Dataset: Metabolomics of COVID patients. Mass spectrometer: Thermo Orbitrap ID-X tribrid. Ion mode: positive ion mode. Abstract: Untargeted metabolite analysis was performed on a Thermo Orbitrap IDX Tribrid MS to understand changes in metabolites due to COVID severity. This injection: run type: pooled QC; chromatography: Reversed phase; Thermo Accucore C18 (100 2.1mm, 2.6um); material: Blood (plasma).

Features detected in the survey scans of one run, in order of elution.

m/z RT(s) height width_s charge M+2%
217.105 766 1.6e5 47 - -
251.125 766 3.3e5 132 - -
239.125 766 3.0e5 133 - -
209.078 767 3.8e5 115 - -
106.944 768 2.7e5 105 - -
399.199 769 1.7e5 13 - -
193.047 769 2.3e5 108 - -
86.956 769 2.2e5 3 - -
313.957 770 2.1e5 115 - -
293.054 770 1.7e5 88 - -
73.065 771 8.5e5 6 - -
340.357 772 3.3e5 6 - -
381.188 772 1.9e5 48 - -
86.956 772 1.8e5 5 - -
267.033 772 1.7e5 64 - -
166.985 773 1.6e6 157 - -
106.964 773 1.4e6 12 - -
469.365 773 3.9e5 8 1 -
366.373 773 2.5e5 5 - -
118.964 773 8.0e5 8 - -
429.373 774 5.8e5 7 1 -
273.040 774 1.5e5 71 - -
120.102 774 1.5e6 24 - -
139.075 774 1.4e5 3 - -
437.360 775 5.1e5 6 1 -
87.029 775 2.2e5 120 - -
249.110 775 1.9e5 89 - -
106.041 776 1.6e5 56 - -
327.142 777 2.0e5 8 - -
88.991 778 2.7e5 26 - -
125.060 778 1.6e5 23 - -
183.101 778 1.6e5 5 - -
760.584 779 3.6e5 27 1 -
174.128 779 2.2e5 90 - -
106.964 780 1.2e6 15 - -
277.005 780 2.9e5 76 - -
101.010 780 2.2e5 16 - -
537.395 781 3.0e5 17 - -
136.954 781 1.4e6 27 - -
391.781 781 4.3e5 27 1 -
191.972 782 1.8e5 58 - -
400.271 783 5.8e5 27 2 -
183.101 783 1.9e5 12 - -
90.949 784 2.4e5 128 - -
392.282 784 2.1e5 16 2 -
88.991 784 3.0e5 16 - -
86.956 784 2.6e5 15 - -
399.770 785 1.1e6 28 - -
383.168 785 1.6e5 13 - -
105.040 786 8.9e5 11 - -
237.079 787 3.5e5 23 - -
89.961 789 4.6e5 220 - -
416.789 789 1.6e5 26 - -
611.184 791 4.2e5 21 1 22
317.055 791 1.6e5 14 - -
316.056 791 5.2e5 16 2 -
593.158 791 1.9e5 19 - -
294.920 791 1.9e5 116 - -
371.101 791 1.6e5 9 - -
308.172 792 2.3e5 84 - -
610.184 793 8.2e5 19 - -
615.139 793 3.0e5 17 1 35
385.280 793 1.7e5 22 2 -
116.983 793 1.6e5 5 - -
291.021 793 3.5e5 65 - -
106.964 794 1.2e6 57 - -
214.918 794 3.7e5 77 - -
102.128 794 3.2e5 136 - -
307.169 794 1.6e6 122 - -
134.997 794 1.0e6 96 - -
117.989 795 5.0e5 84 - -
424.777 795 4.7e5 30 - -
134.038 796 2.2e5 19 - -
202.932 796 1.8e5 66 - -
258.995 797 8.6e5 80 - -
108.959 797 5.2e5 156 - -
116.948 798 1.0e6 3 - -
177.007 798 1.5e5 14 - -
422.762 798 4.2e5 18 2 -
88.991 799 3.2e5 28 - -
425.279 799 2.6e5 19 - -
216.911 799 2.1e5 58 - -
302.145 799 1.8e5 42 - -
73.065 801 9.3e5 27 - -
118.944 801 4.8e5 220 - -
131.961 803 2.4e5 74 - -
144.992 803 2.9e5 77 - -
118.982 803 1.8e5 62 - -
183.102 805 1.8e5 21 - -
88.953 806 6.9e5 90 - -
740.545 806 1.6e5 7 1 -
73.065 807 8.8e5 6 - -
123.081 807 6.7e5 60 - -
148.097 809 3.8e5 136 - -
704.577 810 1.9e5 19 - -
111.081 811 2.1e5 57 - -
136.954 812 1.4e6 17 - -
120.102 812 1.4e6 34 - -
371.766 812 6.7e5 19 2 -
103.007 813 2.9e5 4 - -
